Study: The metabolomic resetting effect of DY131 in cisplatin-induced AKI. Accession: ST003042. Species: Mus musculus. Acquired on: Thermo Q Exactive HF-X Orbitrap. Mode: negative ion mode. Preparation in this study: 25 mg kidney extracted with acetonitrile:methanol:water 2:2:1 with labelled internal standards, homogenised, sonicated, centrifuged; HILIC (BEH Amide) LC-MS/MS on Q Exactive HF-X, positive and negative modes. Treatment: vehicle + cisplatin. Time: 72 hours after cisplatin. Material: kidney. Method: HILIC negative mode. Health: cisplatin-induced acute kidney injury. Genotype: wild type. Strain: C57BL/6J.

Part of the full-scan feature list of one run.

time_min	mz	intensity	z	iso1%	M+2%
5.57	139.050	4.6e4	-	-	-
5.58	202.938	2.8e5	-	-	-
5.58	231.098	1.4e5	-	-	-
5.58	204.936	1.3e5	-	-	-
5.60	156.449	2.7e5	-	-	-
5.61	143.969	1.6e5	-	-	-
5.61	132.945	1.2e5	-	-	-
5.63	157.533	2.7e5	-	-	-
5.63	882.764	2.3e5	-	-	-
5.63	588.833	2.3e5	-	-	-
5.63	688.808	2.0e5	-	-	-
5.63	884.762	1.7e5	-	-	-
5.63	410.908	1.6e5	-	-	-
5.63	604.865	1.5e5	-	-	-
5.63	786.783	1.5e5	-	-	-
5.63	980.738	1.5e5	-	-	-
5.63	508.885	1.4e5	-	-	-
5.63	312.932	1.2e5	-	-	-
5.63	196.072	1.2e5	-	-	-
5.63	590.831	1.1e5	-	-	-
5.63	336.970	7.4e4	-	-	-
5.63	314.980	6.9e4	-	-	-
5.64	392.879	1.2e5	-	-	-
5.64	490.857	1.1e5	-	-	-
5.66	294.902	1.2e5	-	-	-
5.67	179.037	9.0e4	-	-	-
5.67	102.018	5.9e4	-	-	-
5.67	147.029	4.1e4	-	-	-
5.69	206.154	3.8e4	-	-	-
5.69	92.024	3.4e4	-	-	-
5.69	240.160	1.9e4	-	-	-
5.70	114.935	2.9e5	-	-	-
5.70	173.055	2.9e5	-	-	-
5.70	253.092	1.3e5	-	-	-
5.70	216.098	1.2e5	-	-	-
5.70	175.983	1.1e5	-	-	-
5.70	276.091	7.4e4	-	-	-
5.70	242.043	7.1e4	-	-	-
5.70	306.155	7.0e4	-	-	-
5.70	149.044	4.2e4	-	-	-
